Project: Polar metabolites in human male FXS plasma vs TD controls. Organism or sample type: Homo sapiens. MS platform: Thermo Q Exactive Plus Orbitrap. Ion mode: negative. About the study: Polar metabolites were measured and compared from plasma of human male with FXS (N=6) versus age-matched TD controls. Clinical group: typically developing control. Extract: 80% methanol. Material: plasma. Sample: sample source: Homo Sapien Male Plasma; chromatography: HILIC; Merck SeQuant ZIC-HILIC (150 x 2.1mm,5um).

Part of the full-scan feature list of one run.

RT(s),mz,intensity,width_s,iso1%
605,170.081,7.1e4,53,-
606,213.984,2.8e5,13,-
606,428.969,1.2e5,20,-
606,78.973,8.2e4,16,-
606,96.044,7.7e4,23,-
606,352.858,6.9e4,54,-
606,155.045,6.5e4,9,-
608,213.089,2.4e5,37,-
608,200.094,2.2e5,23,-
608,188.057,2.1e5,43,-
608,104.024,1.1e5,6,-
608,212.057,1.0e5,6,-
608,98.035,9.3e4,6,-
608,79.029,8.4e4,6,-
608,97.003,8.0e4,6,-
608,136.990,6.5e4,6,-
609,164.071,8.9e4,24,-
611,153.030,8.0e4,7,-
611,117.045,7.6e4,12,-
611,149.054,6.5e4,10,-
611,665.216,6.7e4,24,30
612,155.035,1.3e5,10,-
612,193.091,7.4e4,17,-
614,425.081,5.9e5,12,16
614,78.958,4.9e5,26,-
614,74.992,1.4e5,16,-
614,367.028,1.2e5,12,11
615,96.968,7.5e5,32,-
615,170.046,1.5e5,35,-
615,242.104,1.3e5,7,-
615,132.019,1.3e5,20,-
615,215.093,1.0e5,12,-
615,253.084,9.2e4,9,-
615,186.041,8.3e4,6,-
615,189.041,7.9e4,12,-
615,187.073,7.8e4,12,-
617,82.028,7.3e5,40,-
617,94.003,2.5e5,17,-
617,94.992,2.1e5,19,-
617,172.965,1.0e5,6,-
617,275.089,6.6e4,12,-
618,209.030,3.4e5,13,-
618,368.059,2.9e5,12,14
618,149.008,1.6e5,14,-
618,238.128,1.0e5,85,-
619,120.065,5.0e5,108,-
619,214.073,4.0e5,17,-
619,216.088,3.8e5,36,-
619,184.062,3.2e5,36,-
619,116.024,3.1e5,40,-
619,228.089,2.7e5,3,-
619,174.066,2.6e5,27,-
619,225.089,2.5e5,14,-
619,183.067,2.4e5,43,-
619,123.019,2.3e5,40,-
619,196.062,2.2e5,42,-
619,191.057,2.2e5,40,-
619,158.035,2.0e5,40,-
619,199.062,1.9e5,22,-
619,135.019,1.8e5,12,-
619,239.105,1.8e5,3,-
619,255.100,1.8e5,9,-
619,185.046,1.7e5,25,-
619,111.055,1.7e5,32,-
619,226.073,1.7e5,3,-
619,230.105,1.6e5,7,-
619,94.976,1.6e5,4,-
619,172.051,1.6e5,14,-
619,176.057,1.6e5,36,-
619,96.055,1.5e5,53,-
619,243.100,1.5e5,22,-
619,227.105,1.5e5,3,-
619,217.072,1.5e5,29,-
619,213.078,1.4e5,40,-
619,89.036,1.4e5,12,-
619,118.003,1.4e5,22,-
619,224.094,1.4e5,3,-
619,230.068,1.3e5,4,-
619,151.062,1.3e5,39,-
619,223.073,1.3e5,6,-
619,257.116,1.2e5,4,-
619,251.105,1.2e5,6,-
619,144.019,1.2e5,19,-
619,220.084,1.1e5,6,-
619,244.084,1.1e5,3,-
619,176.082,1.1e5,20,-
619,267.100,1.0e5,4,-
619,219.088,1.0e5,19,-
619,197.083,1.0e5,9,-
619,218.068,9.9e4,20,-
619,178.072,9.8e4,14,-
619,212.057,9.2e4,12,-
619,222.078,9.1e4,3,-
619,215.056,8.6e4,20,-
619,226.109,8.2e4,4,-
619,123.030,8.2e4,6,-
619,227.068,8.1e4,14,-
619,294.111,8.1e4,4,-
619,207.088,7.7e4,7,-
619,234.099,7.6e4,4,-
